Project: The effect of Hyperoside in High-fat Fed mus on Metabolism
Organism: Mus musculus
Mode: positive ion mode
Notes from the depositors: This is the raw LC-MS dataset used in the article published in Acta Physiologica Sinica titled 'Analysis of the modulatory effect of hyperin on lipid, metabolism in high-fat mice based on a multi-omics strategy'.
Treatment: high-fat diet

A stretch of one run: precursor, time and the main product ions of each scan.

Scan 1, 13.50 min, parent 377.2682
(72.045 | 11.0)
(81.070 | 8.3)
(95.086 | 8.0)
(107.086 | 11.2)
(118.050 | 32.6)
(147.117 | 8.1)
(159.117 | 7.8)
(199.148 | 9.2)
(213.163 | 21.4)
(229.158 | 8.8)
(233.153 | 7.4)
(254.202 | 56.2)
(255.210 | 11.4)
(281.226 | 24.6)
(303.190 | 8.5)
(305.225 | 17.4)
(323.236 | 36.7)
(341.247 | 100.0)

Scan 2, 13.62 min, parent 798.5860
(86.097 | 9.4)
(184.073 | 100.0)
(185.076 | 4.5)
(309.257 | 25.6)
(337.251 | 10.7)
(355.262 | 43.9)
(357.278 | 4.3)
(373.273 | 62.6)
(391.284 | 20.1)

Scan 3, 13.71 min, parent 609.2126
(104.107 | 15.6)
(184.073 | 30.9)
(203.021 | 4.0)
(231.052 | 6.1)
(317.104 | 5.1)
(355.156 | 6.1)
(373.166 | 11.9)
(411.186 | 7.6)
(421.221 | 5.8)
(427.177 | 29.2)
(429.193 | 71.7)
(447.203 | 100.0)
(465.214 | 19.3)
(470.220 | 15.4)

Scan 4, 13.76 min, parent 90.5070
(55.055 | 53.7)
(58.029 | 13.4)
(65.039 | 15.6)
(72.045 | 12.2)
(72.081 | 100.0)
